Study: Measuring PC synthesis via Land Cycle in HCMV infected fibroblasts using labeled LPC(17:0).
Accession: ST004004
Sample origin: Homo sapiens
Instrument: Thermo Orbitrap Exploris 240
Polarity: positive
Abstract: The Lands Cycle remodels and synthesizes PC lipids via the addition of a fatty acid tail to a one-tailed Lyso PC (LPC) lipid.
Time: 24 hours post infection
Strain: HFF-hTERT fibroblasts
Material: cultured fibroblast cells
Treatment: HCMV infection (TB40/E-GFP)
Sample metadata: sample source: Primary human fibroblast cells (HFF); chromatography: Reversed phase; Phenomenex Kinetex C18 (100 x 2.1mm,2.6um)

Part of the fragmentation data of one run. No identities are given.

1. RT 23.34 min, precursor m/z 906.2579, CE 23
dominant, > 50 % | 228.973,355.070,429.091
intermediate, 10–50 % | 123.859,227.265,245.910,348.093,632.321,855.492

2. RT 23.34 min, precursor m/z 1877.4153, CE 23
dominant, > 50 % | 183.570,202.089,268.459,271.354,272.890,343.934,352.056,429.009,478.097,513.325,606.895,632.116,645.410

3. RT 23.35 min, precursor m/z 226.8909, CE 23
dominant, > 50 % | 118.052,118.150,174.951

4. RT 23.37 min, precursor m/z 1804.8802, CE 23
dominant, > 50 % | 228.967
intermediate, 10–50 % | 173.300,202.089,225.524,298.622,322.709,759.218,850.715,1686.410

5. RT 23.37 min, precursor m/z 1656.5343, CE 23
dominant, > 50 % | 202.078
intermediate, 10–50 % | 158.781,161.601,203.081,627.171,1266.206

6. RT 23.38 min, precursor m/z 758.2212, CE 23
dominant, > 50 % | 299.062,355.070,429.089,503.107
intermediate, 10–50 % | 202.078,221.085,225.043,239.096,281.051,295.103,341.017,359.029,415.038
minor, ≤ 10 % | 138.997,149.045,167.056,209.168,314.737,758.221

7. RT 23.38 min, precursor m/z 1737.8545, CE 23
dominant, > 50 % | 202.078
intermediate, 10–50 % | 156.029,164.510,183.783,185.873,298.156,310.459,327.616,404.375,642.208,875.501,880.476,1089.770,1116.083,1212.695,1224.121,1541.506,1655.966

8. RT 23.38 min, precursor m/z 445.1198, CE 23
dominant, > 50 % | 202.078
intermediate, 10–50 % | 74.014,77.989,144.966,165.064,324.388,337.800,420.503

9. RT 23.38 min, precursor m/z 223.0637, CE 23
dominant, > 50 % | 202.078,223.063
intermediate, 10–50 % | 52.079,54.021,66.967,93.901,206.110

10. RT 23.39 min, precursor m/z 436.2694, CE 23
dominant, > 50 % | 202.078
intermediate, 10–50 % | 132.030,150.174,184.238,228.965

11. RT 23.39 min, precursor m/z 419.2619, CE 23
dominant, > 50 % | 202.077
intermediate, 10–50 % | 124.936,191.099,301.096

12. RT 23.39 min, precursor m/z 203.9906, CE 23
dominant, > 50 % | 202.078,203.991
intermediate, 10–50 % | 82.038,94.988,101.988,188.009,192.131

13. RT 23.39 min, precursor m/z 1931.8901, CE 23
dominant, > 50 % | 202.078
intermediate, 10–50 % | 152.000,166.986,207.899,209.567,261.920,348.814,561.628,564.484,861.819,1045.427,1524.703,1687.435

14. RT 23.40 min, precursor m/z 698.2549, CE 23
dominant, > 50 % | 202.078
intermediate, 10–50 % | 74.944,80.948,113.130,228.971,306.945,311.046,369.122,444.433,590.021

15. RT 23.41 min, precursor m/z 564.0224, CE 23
dominant, > 50 % | 202.078
intermediate, 10–50 % | 62.908,111.871,121.118,141.862,307.099,323.718,346.801,431.856,497.044,523.203

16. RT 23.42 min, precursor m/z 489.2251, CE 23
dominant, > 50 % | 489.225
minor, ≤ 10 % | 157.015,435.042,448.925,465.819

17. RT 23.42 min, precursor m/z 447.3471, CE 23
dominant, > 50 % | 202.066,202.089,226.069
intermediate, 10–50 % | 81.059,253.225,331.856,357.106

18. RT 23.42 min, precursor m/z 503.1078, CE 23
dominant, > 50 % | 299.062,415.037
intermediate, 10–50 % | 66.885,123.127,170.984,281.051,284.896,290.687,299.699,503.105

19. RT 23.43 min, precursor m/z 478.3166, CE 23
dominant, > 50 % | 88.079,99.103,110.029,203.070,345.008,348.760,380.819,387.863

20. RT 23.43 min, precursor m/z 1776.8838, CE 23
dominant, > 50 % | 201.070,253.809,260.861,321.639,343.838,363.139,754.701,934.223,1407.890,1691.717

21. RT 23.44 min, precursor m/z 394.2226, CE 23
dominant, > 50 % | 68.933,161.797,176.062,209.055,314.363

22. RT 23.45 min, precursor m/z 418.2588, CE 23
dominant, > 50 % | 54.629,69.747,80.936,103.108,108.565,111.201,132.369,196.374,197.707,237.000,238.367

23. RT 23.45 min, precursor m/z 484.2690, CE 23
dominant, > 50 % | 109.023,127.853,228.965,387.758,446.105

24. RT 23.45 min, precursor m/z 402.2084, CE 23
dominant, > 50 % | 111.111,202.089,222.895,319.814,363.067
intermediate, 10–50 % | 147.003

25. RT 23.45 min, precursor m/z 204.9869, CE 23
dominant, > 50 % | 204.987
intermediate, 10–50 % | 66.997,88.978,202.090

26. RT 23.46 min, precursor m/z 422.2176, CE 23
dominant, > 50 % | 194.778,202.090,228.959,288.740

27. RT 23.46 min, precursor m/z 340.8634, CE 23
dominant, > 50 % | 95.130,116.158,173.096,182.126,199.102,219.758,228.964,260.724,268.728,276.199

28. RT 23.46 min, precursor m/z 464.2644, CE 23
dominant, > 50 % | 173.891,245.163,297.342,342.411

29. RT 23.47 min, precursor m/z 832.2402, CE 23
dominant, > 50 % | 355.069
intermediate, 10–50 % | 221.085,225.043,239.095,281.052,299.062,359.029,429.088
minor, ≤ 10 % | 384.794,596.334

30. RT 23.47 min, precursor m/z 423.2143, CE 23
dominant, > 50 % | 423.214
intermediate, 10–50 % | 228.966
minor, ≤ 10 % | 50.045,58.011,78.992,90.090,90.939,135.832,212.980,213.202,233.932,254.953,320.852,343.090,348.954,409.815

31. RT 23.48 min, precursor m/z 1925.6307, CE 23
dominant, > 50 % | 154.699,228.970,343.830,1153.258,1219.467,1270.964

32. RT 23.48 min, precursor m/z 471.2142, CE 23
dominant, > 50 % | 471.213
intermediate, 10–50 % | 68.069,102.125,216.171,277.819

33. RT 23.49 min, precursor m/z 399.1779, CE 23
dominant, > 50 % | 399.178
minor, ≤ 10 % | 135.015,284.942,296.241,349.417

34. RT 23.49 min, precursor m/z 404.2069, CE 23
dominant, > 50 % | 82.834,84.165,111.345,128.638,147.091,149.454,354.942

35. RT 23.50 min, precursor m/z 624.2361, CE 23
dominant, > 50 % | 89.552,90.054,91.023,99.643,168.315,187.533,218.590,319.526,554.936

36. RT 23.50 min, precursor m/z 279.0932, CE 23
dominant, > 50 % | 279.093
minor, ≤ 10 % | 50.289,52.202,53.433,60.202,63.326,79.813,87.584,92.602,133.220,165.633

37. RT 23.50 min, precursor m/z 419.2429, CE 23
dominant, > 50 % | 84.021,228.968,237.194,293.761,297.782,372.348

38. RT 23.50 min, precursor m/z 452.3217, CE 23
dominant, > 50 % | 50.953,73.957,288.206,326.112,336.976

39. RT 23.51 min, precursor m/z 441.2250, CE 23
dominant, > 50 % | 441.224
minor, ≤ 10 % | 58.065,87.095,138.067,171.191,209.110,316.817,351.334

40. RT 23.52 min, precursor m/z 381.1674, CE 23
dominant, > 50 % | 381.167
minor, ≤ 10 % | 52.026,69.978,228.962,235.801,290.338

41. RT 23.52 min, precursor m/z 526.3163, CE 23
dominant, > 50 % | 235.983,327.794,450.915,452.183,470.119

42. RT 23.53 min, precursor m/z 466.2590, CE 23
dominant, > 50 % | 108.982,266.135,272.714,273.928,300.113,303.127,321.908,326.063,366.395

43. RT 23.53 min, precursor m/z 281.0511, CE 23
dominant, > 50 % | 56.280,68.092,228.957,281.052
intermediate, 10–50 % | 65.849,101.671

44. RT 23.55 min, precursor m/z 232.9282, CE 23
dominant, > 50 % | 88.978,166.931,201.167

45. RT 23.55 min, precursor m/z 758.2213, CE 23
dominant, > 50 % | 299.062,355.070,429.088,503.107
intermediate, 10–50 % | 149.045,221.085,239.095,281.051,341.018,359.028,415.037
minor, ≤ 10 % | 95.126,107.967,167.056,202.090,256.193,338.766,416.691,758.219

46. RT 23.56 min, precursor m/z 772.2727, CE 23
dominant, > 50 % | 228.963
intermediate, 10–50 % | 107.967,202.089,225.163,290.075,346.151,595.909,676.482

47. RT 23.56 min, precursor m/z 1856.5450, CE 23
dominant, > 50 % | 202.066,298.168,413.873,485.560,525.647,694.576,872.471,906.454,1190.123
intermediate, 10–50 % | 177.881,193.145

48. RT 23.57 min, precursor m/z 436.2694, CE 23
dominant, > 50 % | 75.088,143.956,146.905,174.930,195.901,214.879,270.222,358.313

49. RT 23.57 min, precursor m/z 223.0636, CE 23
dominant, > 50 % | 223.064
intermediate, 10–50 % | 97.041,117.887,202.089

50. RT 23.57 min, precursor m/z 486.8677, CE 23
dominant, > 50 % | 56.934,76.902,125.955,202.090,229.992,263.033,294.187,436.940

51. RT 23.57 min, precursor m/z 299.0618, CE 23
dominant, > 50 % | 78.089,174.094,225.128,258.267,299.062

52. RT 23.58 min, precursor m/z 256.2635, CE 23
dominant, > 50 % | 256.263
minor, ≤ 10 % | 228.961

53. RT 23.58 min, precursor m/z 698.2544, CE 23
dominant, > 50 % | 85.910,228.965,295.102,584.920

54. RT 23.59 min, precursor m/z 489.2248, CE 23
dominant, > 50 % | 489.224
minor, ≤ 10 % | 90.005,119.108,157.066,157.074,201.834,239.209,298.039,346.794,470.722

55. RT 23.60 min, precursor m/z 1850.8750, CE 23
dominant, > 50 % | 154.884,181.782,240.954,264.951,430.276,474.815,707.263,768.671,795.405

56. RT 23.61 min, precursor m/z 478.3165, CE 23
dominant, > 50 % | 81.005,387.365,390.216,406.933,445.033

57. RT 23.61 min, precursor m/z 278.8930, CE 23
dominant, > 50 % | 53.035,74.960,202.089

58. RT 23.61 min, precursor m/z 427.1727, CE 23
dominant, > 50 % | 427.174
intermediate, 10–50 % | 118.921,201.880,202.089,210.223,386.050

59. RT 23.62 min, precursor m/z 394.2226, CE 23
dominant, > 50 % | 73.021,117.038,203.071,208.039,257.128

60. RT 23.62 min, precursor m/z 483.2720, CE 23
dominant, > 50 % | 52.760,59.842,67.119,82.835,107.376,126.071,144.761,205.398,211.148,352.257

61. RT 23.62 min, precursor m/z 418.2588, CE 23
dominant, > 50 % | 199.092,245.731,373.304,412.206

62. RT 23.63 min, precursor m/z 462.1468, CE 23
dominant, > 50 % | 202.090,228.959,228.974
intermediate, 10–50 % | 113.971,196.241,295.285,331.993

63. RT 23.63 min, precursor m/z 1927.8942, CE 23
dominant, > 50 % | 202.078
intermediate, 10–50 % | 166.810,234.239,897.331
